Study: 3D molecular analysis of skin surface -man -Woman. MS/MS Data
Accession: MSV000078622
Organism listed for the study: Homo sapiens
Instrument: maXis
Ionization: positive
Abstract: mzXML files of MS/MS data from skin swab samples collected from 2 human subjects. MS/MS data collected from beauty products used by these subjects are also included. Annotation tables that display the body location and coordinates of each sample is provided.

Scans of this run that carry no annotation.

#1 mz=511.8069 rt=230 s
mz, I
504.2917, 100
506.2949, 93
133.0838, 80
509.2525, 78
396.8339, 76
505.7015, 66
444.1457, 64
221.1270, 62
509.9628, 61
509.9972, 61
508.6545, 59
498.9606, 58
210.1262, 57
177.1098, 55
404.4408, 54
192.2317, 52
477.2739, 52
502.9890, 52
125.0907, 50
233.0744, 50
224.1306, 49
203.1416, 48
353.2284, 48
485.2533, 48
243.1541, 47
329.2195, 47
503.9445, 45

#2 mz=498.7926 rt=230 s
mz, I
243.1562, 100
441.1502, 100
199.1267, 86
244.1530, 79
287.1757, 79
133.0883, 78
491.2883, 75
496.9449, 73
111.0683, 72
102.0670, 70
210.1377, 70
279.1001, 69
496.9758, 69
276.1541, 68
345.8664, 68
344.2364, 67
265.1653, 65
367.0787, 65
496.5899, 65
221.1335, 64
258.1507, 64
497.2473, 63
285.8487, 62
177.1085, 60
490.1353, 60
496.2864, 60
323.8590, 59
459.2551, 59

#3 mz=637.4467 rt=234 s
mz, I
618.0544, 100
386.0350, 93
538.9941, 93
469.1487, 90
575.3135, 90
619.0887, 90
610.9517, 88
382.1860, 85
289.1004, 83
618.3463, 83
621.6212, 83
267.0949, 81
475.1801, 81
195.0974, 78
178.0683, 76
201.1637, 76
380.0805, 76
570.0709, 76
423.1141, 75
243.0575, 71
253.0826, 71
335.2285, 71
635.3939, 69
261.1353, 68
351.8343, 68
393.1751, 68
579.0948, 68
253.1047, 66

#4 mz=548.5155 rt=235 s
mz, I
265.1595, 100
199.1285, 84
221.1354, 55
287.1785, 52
177.1020, 33
266.1754, 33
200.1265, 33
546.0712, 31
144.8515, 30
275.1414, 30
438.9227, 30
173.0774, 30
319.6677, 30
542.6312, 30
145.0623, 29
243.1496, 29
526.5056, 29
509.1788, 29
367.8867, 28
395.0712, 28
468.9375, 28
529.5016, 28
236.1461, 28
330.1909, 28
419.8951, 28
546.6619, 28
545.3806, 27
546.8154, 27

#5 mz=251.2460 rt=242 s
mz, I
201.1357, 100
231.1220, 98
249.1373, 82
211.0615, 77
157.0507, 70
187.9955, 62
136.0613, 60
191.0993, 58

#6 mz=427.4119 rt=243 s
mz, I
145.0983, 100
417.4193, 100
384.1764, 98
411.2674, 91
347.1807, 88
385.1637, 84
159.1146, 81
165.0600, 77
168.0749, 77
343.0555, 75
373.0916, 75
308.1717, 72
418.9660, 72
377.2695, 70
227.1161, 67
175.9821, 65
386.1211, 65
150.0583, 56
279.1462, 56
408.0697, 56
411.3441, 54
425.2267, 54
395.2691, 51
407.2461, 49
277.3340, 47
382.2444, 44
143.1800, 42
276.8868, 37

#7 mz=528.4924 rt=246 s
mz, I
133.0819, 100
265.1635, 70
221.1329, 57
266.1692, 46
432.9200, 46
316.8601, 42
188.1003, 41
424.9050, 41
375.2281, 40
405.7685, 40
210.1087, 38
525.8073, 38
155.0969, 37
190.1176, 37
150.0706, 37
257.8180, 37
259.1617, 37
301.8440, 37
331.1974, 37
339.1859, 37
416.1608, 37
417.5014, 37
298.1649, 36
177.1095, 35
218.0917, 35
396.2194, 35
414.7453, 35
124.0800, 34

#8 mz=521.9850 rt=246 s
mz, I
133.0826, 100
221.1355, 80
177.1146, 72
459.2760, 63
174.0737, 57
309.1838, 57
264.0988, 54
262.0914, 51
366.2097, 51
520.0757, 50
190.1323, 50
181.0473, 48
212.1209, 48
199.1146, 47
279.8350, 47
311.2184, 47
409.1842, 46
222.1390, 44
281.1380, 43
219.1217, 43
243.1512, 43
273.1583, 43
331.2043, 43
489.2014, 43
244.1602, 42
415.2520, 42
377.2002, 41
288.6914, 40

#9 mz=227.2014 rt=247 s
mz, I
213.7816, 100
188.9761, 95
112.1212, 94
184.2357, 89
186.9519, 81
175.1463, 79
191.0992, 76
209.1578, 71
180.1747, 70
219.8050, 68
187.7826, 67
162.0344, 63
176.8992, 57
135.9428, 56
198.1889, 54
208.1604, 51
154.9852, 44
119.9588, 16
114.9047, 10

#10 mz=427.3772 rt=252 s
mz, I
227.1314, 100
219.1304, 67
195.0976, 64
241.1353, 63
215.8526, 60
425.2624, 54
363.0525, 53
133.0401, 52
327.7049, 51
125.0929, 49
391.2802, 48
387.1467, 47
412.2047, 47
303.2943, 44
413.2152, 44
192.0827, 43
220.8776, 43
251.1588, 38
417.1399, 38
336.2316, 37
265.0732, 36
425.2130, 36
323.2178, 35
130.9051, 31
395.2815, 31
333.8751, 30
409.2448, 30
355.2056, 18

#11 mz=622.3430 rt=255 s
mz, I
244.1572, 100
265.1637, 98
243.1602, 74
580.3651, 74
133.0873, 72
515.9818, 72
309.1964, 68
595.9127, 68
181.1297, 67
254.1412, 67
472.2964, 64
234.1448, 61
353.2156, 61
212.1268, 59
530.1709, 59
168.1112, 57
287.6849, 57
619.6243, 57
371.1076, 56
539.7803, 55
619.8669, 55
616.6066, 54
257.1381, 53
362.2188, 52
409.0756, 52
610.1902, 51

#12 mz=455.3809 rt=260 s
mz, I
453.2155, 100
453.6688, 92
141.8736, 71
124.0512, 65
370.9658, 60
449.5418, 60
117.0951, 57
420.2381, 57
438.2648, 57
293.8635, 53
335.1014, 53
449.2339, 53
380.9504, 51
418.2255, 51
323.2213, 49
423.2333, 49
439.3861, 49
453.1816, 49
179.0975, 48
435.3745, 48
204.9748, 47
196.0632, 46
283.1133, 46
285.0148, 46
308.1825, 46
435.3372, 46
437.2241, 43
268.8020, 42

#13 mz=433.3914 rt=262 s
mz, I
245.1339, 100
415.2270, 95
227.1247, 63
246.1404, 29
397.2208, 27
431.2519, 22
221.0933, 17
273.1220, 17
345.0671, 17
208.0716, 16
121.0620, 15
171.0952, 15
170.1788, 15
209.0716, 14
247.1322, 14
417.2371, 14
431.2007, 14
418.2212, 14
157.8072, 14
294.1055, 13
316.7043, 13
177.1085, 13
195.0919, 13
116.9659, 13
150.0584, 13
297.1058, 13
317.0939, 13
228.1303, 12

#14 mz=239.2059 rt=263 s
mz, I
106.1168, 100
146.9883, 80
133.9642, 68
137.0564, 68
139.9837, 67
196.9556, 67
237.1808, 62
216.9675, 60

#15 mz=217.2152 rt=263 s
mz, I
177.0804, 100
187.0200, 93
97.9952, 92
199.1324, 90
176.9257, 75
127.1081, 70
204.1067, 70
171.1431, 68
215.0783, 65
146.9956, 55
200.1406, 55
153.0864, 52
174.9515, 52

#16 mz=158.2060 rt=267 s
mz, I
118.9432, 100
97.9913, 83
100.9242, 81
141.0924, 81

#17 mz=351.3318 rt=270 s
mz, I
318.0584, 100
295.0037, 79
287.1383, 75
349.2032, 74
309.0528, 71
313.1696, 67
234.2208, 64
306.9645, 64
110.0409, 62
217.0820, 62
156.1096, 54
349.0781, 49
313.8002, 36

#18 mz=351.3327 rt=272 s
mz, I
292.1583, 100
226.9604, 95
226.2684, 77
209.1523, 70
319.2342, 66
349.2012, 64
263.1652, 61

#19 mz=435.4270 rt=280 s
mz, I
259.9025, 100
207.1086, 97
413.1102, 97
209.1208, 93
385.0628, 91
151.0719, 88
320.3126, 88
317.1509, 86
269.0436, 81
362.7646, 81
214.0731, 78
375.0704, 78
137.0566, 76
264.1379, 72
375.2361, 72
415.2119, 72
213.7617, 69
319.1811, 69
166.8109, 67
229.1421, 67
378.0319, 64
315.0884, 62
245.1409, 60
293.1376, 60
268.9326, 59
433.2551, 59
224.9774, 57
301.8926, 57

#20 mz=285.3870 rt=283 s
mz, I
240.2296, 100
86.1150, 20
151.0349, 19
241.2252, 19
217.1024, 17
159.0167, 17
172.8052, 17
219.0505, 17
167.0317, 16
109.0994, 14
111.0765, 14
271.1360, 14
240.2675, 14
185.2066, 13
240.8446, 12
100.9102, 11
153.0788, 11
85.0198, 10
270.0755, 10
251.1869, 8
125.0526, 6
177.8878, 5

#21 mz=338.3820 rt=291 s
mz, I
225.2253, 100
175.0914, 78
113.0695, 73
188.0449, 73
322.8246, 69
107.0414, 63
112.0435, 63
270.2886, 61
276.0966, 61
320.1880, 59
169.8469, 53
336.2501, 53
310.2122, 46
277.1457, 42
295.1203, 30

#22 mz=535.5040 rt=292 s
mz, I
168.1036, 100
175.9904, 95
429.7675, 85
325.9748, 82
510.2086, 77
371.7216, 74
114.1023, 69
200.9328, 69
338.2576, 67
465.3132, 67
492.9897, 66
517.2441, 66
533.3160, 66
533.2587, 64
294.8674, 62
359.0300, 62
439.9915, 62
518.3444, 62
421.3569, 61
447.2754, 59
474.0628, 59
496.5659, 59
249.1512, 57
345.2081, 57
431.8531, 57
434.2589, 57
449.2976, 57
223.0952, 54

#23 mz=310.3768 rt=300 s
mz, I
173.0910, 100
199.0056, 92
235.1176, 88
186.9580, 85
137.8734, 83
151.8827, 80
237.9851, 80
206.0821, 77
261.1329, 75
268.9918, 75
263.0851, 68
193.1158, 67
151.1136, 62
243.1235, 60
209.1153, 58
225.0464, 58
296.2635, 57
249.1137, 55
221.0406, 53
88.9637, 47
272.8729, 45
156.9963, 40
156.1050, 25
211.9852, 25

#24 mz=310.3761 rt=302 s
mz, I
184.8308, 100
240.9377, 90
219.9885, 89
134.1004, 81
212.0111, 79
291.1583, 73
127.8880, 65
198.1194, 63
290.1813, 63
252.8711, 61
254.0083, 58
98.9749, 55
187.1074, 53
308.1689, 53
195.1256, 48
181.1085, 45
235.1173, 44
251.1275, 42
308.1374, 42
308.1933, 39

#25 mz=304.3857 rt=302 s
mz, I
242.7572, 100
268.2659, 90
250.2422, 83
202.8355, 82
208.0145, 78
302.1902, 78
287.1589, 77
286.2661, 75
244.8762, 73
288.1917, 73
257.0490, 67
218.9273, 62
263.0332, 58
285.1898, 55
263.9214, 50
264.1089, 38
220.8659, 37
256.2585, 33

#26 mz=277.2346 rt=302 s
mz, I
181.0603, 100
167.9076, 98
235.1723, 95
275.1552, 91
229.0970, 80
159.1174, 70
275.0726, 55
132.1489, 14
245.0350, 14

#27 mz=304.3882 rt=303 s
mz, I
212.0079, 100
286.2732, 96
262.1107, 94
256.2580, 73
256.1276, 68
253.1588, 64
268.2607, 55
135.8850, 54
166.0484, 54
238.2486, 54
302.1621, 53
191.1049, 47
249.9493, 47
250.2388, 47
274.0206, 47
287.2462, 46
223.1158, 44
137.0169, 42
269.2654, 40
285.2768, 28
243.1260, 23
251.0799, 21
165.8587, 15
286.8619, 13

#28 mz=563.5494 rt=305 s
mz, I
561.2101, 100
400.0663, 91
561.3405, 89
153.0887, 85
393.2305, 82
237.1471, 80
561.3771, 80
149.0534, 78
296.9274, 76
268.2800, 75
341.2410, 75
355.2164, 73
295.1916, 71
369.0212, 69
480.3253, 69
189.0883, 67
381.2220, 67
227.0621, 65
423.1920, 64
547.1692, 62
336.9394, 60
525.2019, 60
217.1405, 58
500.9198, 58
360.1159, 56
504.3279, 56
561.2875, 56
279.1728, 53

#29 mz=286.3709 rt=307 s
mz, I
268.2610, 100
269.2662, 28
264.0990, 21
77.8884, 19
207.9914, 19
227.9147, 18
205.1003, 18
267.1311, 16
216.2064, 15
139.1048, 15
154.0283, 15
186.0201, 14
201.0527, 14
129.8894, 13
201.1781, 13
98.0643, 13
176.8651, 13
215.0464, 12
266.1693, 12
143.9765, 11
209.1120, 11
245.1096, 11
246.9791, 11
111.1102, 11
284.2159, 11
134.9981, 10
213.1017, 10
214.0613, 9

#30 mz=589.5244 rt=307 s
mz, I
553.3029, 100
401.2155, 95
397.2325, 76
227.1266, 74
383.2117, 74
571.3316, 69
305.8745, 54
572.3229, 50
141.0808, 50
543.3134, 47
545.6071, 45
442.3190, 44
587.8914, 44
125.0995, 43
228.1250, 43
415.2308, 43
98.9867, 41
150.1000, 41
213.1162, 41
386.2154, 41
171.0990, 40
470.9439, 39
517.2709, 39
137.0589, 39
558.2987, 39
153.0888, 38
128.1266, 37
246.1480, 37

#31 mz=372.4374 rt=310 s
mz, I
253.2198, 100
220.9308, 34
121.1124, 31
356.1888, 31
240.8573, 30
109.0954, 27
314.2130, 27
302.8648, 26
229.0336, 26
208.0832, 24
357.2148, 23
130.0097, 23
214.9794, 22
293.8908, 21
303.0692, 20
354.6846, 20
255.2178, 20
221.0284, 18
327.1612, 18
343.1112, 18
179.9134, 17
254.2207, 17
312.1354, 17
188.9846, 16
325.8022, 16
258.0388, 14
190.0117, 12
192.9275, 11

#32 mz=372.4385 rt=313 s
mz, I
355.2355, 100
351.7675, 86
95.0862, 82
133.1479, 77
354.2760, 71
327.2222, 70
312.9021, 67
221.1171, 64
315.0316, 64
272.1135, 61
253.2146, 59
159.0671, 58
174.9911, 56
254.2427, 53
326.1828, 29
296.7288, 18
212.8577, 9

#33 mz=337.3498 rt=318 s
mz, I
335.2249, 100
322.2951, 85
251.1238, 65
114.0617, 63
255.0967, 60
335.1812, 57
218.8592, 49
294.1498, 38
309.1576, 24
192.9770, 21
337.3486, 15
157.8821, 8
231.2368, 8

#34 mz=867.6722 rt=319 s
mz, I
453.1636, 100
455.1694, 31
454.1686, 31
834.5120, 13
844.1215, 13
185.1092, 12
156.9509, 10
580.9016, 10
189.0172, 10
807.3359, 10
453.0329, 10
241.0361, 9
251.1585, 9
831.4338, 9
449.2293, 9
581.9811, 9
335.2942, 8
456.1463, 8
645.6065, 8
145.1175, 8
316.2722, 8
823.4722, 8
187.0717, 7
438.2353, 7
456.1543, 7
680.8537, 7
818.5804, 7
665.1257, 7

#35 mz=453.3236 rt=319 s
mz, I
451.2603, 100
416.9402, 98
404.1241, 88
393.3015, 86
325.2166, 80
451.2064, 78
118.0703, 76
363.9815, 73
133.1042, 71
255.1062, 66
319.1450, 66
270.7659, 64
363.2871, 61
394.1306, 61
187.1071, 58
408.2667, 56
451.3002, 56
390.8548, 54
299.0811, 53
316.0140, 53
335.2614, 53
377.8340, 51
240.1318, 47
326.1179, 44
323.2174, 41
257.9458, 39
449.8115, 36
274.9830, 29

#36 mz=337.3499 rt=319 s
mz, I
331.2077, 100
259.1968, 80
259.0110, 79
335.1463, 74
335.1686, 70
119.0843, 68
284.1217, 64
251.1711, 62
318.7683, 61
149.0898, 59
168.9505, 59
287.2157, 59
320.2230, 53
335.2159, 53
263.1230, 32
335.1588, 32
334.9335, 29
296.2900, 27
334.3402, 27

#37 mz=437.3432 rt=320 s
mz, I
435.3162, 100
419.1984, 92
82.0555, 88
350.9878, 84
274.9468, 80
145.0289, 78
373.2533, 78
410.3602, 78
217.0937, 76
427.8797, 74
435.2498, 72
207.0510, 66
336.9834, 66
367.3719, 66
372.8113, 66
387.9533, 62
362.3398, 60
164.0238, 58
347.2068, 56
417.2655, 56
376.9722, 42
411.9903, 28
394.9252, 24

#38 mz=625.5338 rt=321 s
mz, I
578.6644, 100
157.0457, 89
151.1084, 87
460.5262, 87
512.1874, 85
169.0334, 84
213.0812, 84
414.1822, 84
453.2957, 84
461.1285, 82
509.2510, 82
134.9980, 80
364.2057, 80
323.1245, 76
527.2562, 75
189.0173, 73
449.1494, 73
560.8212, 73
625.5271, 73
542.9421, 71
102.0629, 69
303.8488, 69
538.9575, 69
622.3710, 67
589.3489, 65
322.7741, 64
549.2892, 64
439.1523, 62

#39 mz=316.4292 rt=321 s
mz, I
314.3312, 100
269.2589, 88
206.0817, 66
279.2496, 66
135.0027, 63
128.0567, 61
166.0869, 61
173.1064, 60
259.1682, 56
179.1428, 55
106.0493, 53
199.8848, 52
265.0958, 52
280.2813, 51
273.2110, 50
282.2836, 49
249.0002, 48
222.2103, 47
278.2198, 47
279.2250, 46
300.9666, 46
151.1403, 45
144.9834, 44
147.8728, 41
268.1401, 41
202.0030, 39
301.1669, 39
106.0841, 38

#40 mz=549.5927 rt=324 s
mz, I
547.3723, 100
547.3408, 66
393.2625, 50
443.8814, 48
547.0117, 43
279.8751, 40
431.2576, 40
454.1947, 39
435.2543, 36
473.2700, 34
342.9417, 34
406.2194, 34
459.1654, 34
479.3670, 34
447.1237, 33
519.6631, 33
406.2474, 32
437.1909, 32
516.7461, 32
518.3621, 32
197.0843, 31
373.1267, 31
547.2211, 31
547.3040, 31
327.9246, 30
309.2034, 30
374.9624, 30
489.8268, 30

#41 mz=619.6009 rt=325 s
mz, I
617.3708, 100
569.5207, 77
306.1112, 70
343.2402, 68
386.9744, 64
223.1278, 62
617.9860, 62
422.9265, 61
507.2820, 61
395.1983, 59
336.2060, 58
354.2237, 58
265.0278, 57
477.2998, 57
617.2888, 57
279.1133, 55
603.3823, 55
364.2097, 54
493.1042, 54
545.3004, 54
581.4155, 54
239.1279, 52
343.1664, 51
502.9264, 51
533.2313, 51
599.3713, 51
323.2034, 48
459.2975, 48

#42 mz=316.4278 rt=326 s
mz, I
314.3400, 100
297.1336, 93
260.9717, 82
273.1683, 75
157.8999, 74
165.0526, 72
159.0070, 54
311.9633, 49
264.0020, 46
312.6841, 46
150.1561, 19

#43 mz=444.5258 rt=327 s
mz, I
442.3555, 100
437.7030, 66
331.2300, 52
374.3578, 51
442.7169, 50
216.1539, 47
325.2689, 46
211.0791, 45
253.9511, 42
354.8534, 41
387.1390, 41
184.0687, 39
234.0323, 39
238.8789, 39
326.2766, 39
360.1317, 39
400.2222, 39
343.1261, 36
262.1013, 34
345.2376, 34
383.2221, 33
128.9501, 31
418.2421, 29
285.1595, 28
131.0281, 22
151.9806, 20
442.6709, 19
335.0652, 6

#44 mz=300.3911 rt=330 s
mz, I
282.2748, 100
283.2828, 27
252.2689, 18
221.0579, 14
249.2263, 13
284.2894, 12
240.9992, 12
272.1496, 11
257.2535, 10
253.2687, 10
271.7100, 10
133.0079, 9
265.2837, 9
109.1016, 8
125.1329, 8
257.2447, 8
264.2541, 8
285.0685, 8
198.0435, 8
285.2634, 7
281.1114, 6
209.1954, 5
123.8740, 5
211.1975, 5
250.1507, 4
257.2785, 2
259.1842, 2

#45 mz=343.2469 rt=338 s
mz, I
305.0989, 100
300.1758, 45
115.0713, 44
264.1183, 43
269.1218, 43
323.1282, 36
325.2384, 36
194.8669, 30
301.1772, 28
318.1792, 24
341.2266, 23
172.0947, 18

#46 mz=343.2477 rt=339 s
mz, I
230.0256, 100
107.0847, 86
229.0639, 83
117.0178, 81
323.1073, 81
225.1030, 78
246.0953, 78
247.0076, 76
300.1685, 74
305.0901, 72
224.8672, 71
289.2128, 69
220.9991, 62
283.1505, 59
193.1323, 57
341.2307, 50
253.2193, 47
305.1341, 34
148.9881, 28
266.0528, 28

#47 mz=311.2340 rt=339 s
mz, I
225.1955, 100
270.8026, 97
239.9505, 88
158.9168, 79
245.0725, 70
201.8846, 68
309.1303, 68
221.0523, 67
271.1400, 67
178.0315, 65
191.1189, 65
293.2059, 63
309.1591, 60
207.1345, 58
209.0432, 58
151.1600, 49
296.2941, 42
138.0018, 40

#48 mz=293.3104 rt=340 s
mz, I
277.1790, 100
158.9609, 94
203.0539, 90
140.1089, 84
161.1315, 84
273.1357, 80
160.1263, 78
291.1917, 76
235.9817, 75
277.0564, 71
259.2166, 63
273.2146, 61
276.7551, 55
248.0125, 53
291.2263, 16

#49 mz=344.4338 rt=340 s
mz, I
255.2313, 100
308.2072, 45
256.2333, 40
198.1389, 40
214.8919, 36
142.1203, 36
274.1097, 35
162.1056, 34
326.2585, 33
325.7017, 31
265.2871, 29
314.0120, 28
276.1891, 26
342.8091, 26
309.2595, 24
187.1454, 22
261.2129, 15
257.8886, 14
187.8075, 10

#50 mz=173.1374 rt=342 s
mz, I
132.9894, 100

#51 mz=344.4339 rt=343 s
mz, I
255.2300, 100
205.8017, 35
325.2059, 32
263.7399, 30
297.0749, 27
161.1315, 26
283.2724, 26
256.2349, 24
329.8223, 24
147.1187, 22
300.3281, 21
304.0777, 20
301.1666, 19
282.2834, 18
142.1177, 18
325.7192, 18
250.9852, 17
291.2596, 17
321.0140, 16
140.0379, 16
221.8483, 15
257.9011, 15
194.9140, 15
342.3630, 12
191.2313, 10
255.0999, 8
